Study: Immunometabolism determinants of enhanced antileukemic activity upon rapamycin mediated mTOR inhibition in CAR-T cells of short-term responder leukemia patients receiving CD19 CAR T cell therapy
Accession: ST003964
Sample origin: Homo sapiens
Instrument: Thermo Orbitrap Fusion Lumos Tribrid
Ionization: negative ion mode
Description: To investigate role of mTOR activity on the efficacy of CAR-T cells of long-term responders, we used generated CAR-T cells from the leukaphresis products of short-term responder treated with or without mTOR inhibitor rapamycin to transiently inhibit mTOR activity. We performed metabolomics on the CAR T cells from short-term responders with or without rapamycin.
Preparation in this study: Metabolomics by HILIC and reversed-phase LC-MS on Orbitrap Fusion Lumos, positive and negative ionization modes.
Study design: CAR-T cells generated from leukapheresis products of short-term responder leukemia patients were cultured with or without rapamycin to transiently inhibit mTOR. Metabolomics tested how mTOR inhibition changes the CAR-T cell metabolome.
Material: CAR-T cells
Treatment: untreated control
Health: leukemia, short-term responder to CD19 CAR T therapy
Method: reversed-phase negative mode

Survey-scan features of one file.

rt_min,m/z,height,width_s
17.81,191.8552,7.8e4,11
17.82,416.0827,1.9e5,15
17.82,213.8731,1.4e5,64
17.82,297.8273,9.4e4,73
17.84,187.8611,6.1e5,12
17.85,127.8703,4.7e5,47
17.85,189.8581,4.2e5,14
17.85,414.0856,2.8e5,16
17.85,197.8899,1.8e5,19
17.85,187.8737,9.6e4,82
17.85,159.8787,9.5e4,15
17.85,141.8681,7.8e4,14
17.86,214.8800,5.7e5,7
17.86,122.8942,1.8e5,29
17.86,216.8771,1.4e5,8
17.86,186.8977,7.8e4,6
17.88,241.8990,3.6e5,5
17.88,224.9088,1.5e5,8
17.88,197.8522,1.3e5,11
17.88,195.8552,1.1e5,12
17.88,324.8463,9.5e4,9
17.88,246.8643,7.8e4,18
17.88,163.9288,7.5e4,12
17.88,320.9038,7.1e4,10
17.89,242.8874,4.5e5,8
17.89,232.8588,4.1e5,16
17.89,207.9187,2.4e5,13
17.89,129.9758,2.1e5,47
17.89,191.9464,1.9e5,13
17.89,244.8845,1.7e5,7
17.89,256.8932,1.1e5,10
17.89,226.9093,8.2e4,8
17.90,245.8948,3.9e5,5
17.90,259.8775,2.7e5,5
17.90,269.9063,1.9e5,5
17.90,369.8438,1.1e5,10
17.90,240.9024,9.1e4,6
17.90,261.8745,7.4e4,4
17.90,247.8923,6.9e4,4
17.92,212.9108,1.3e5,16
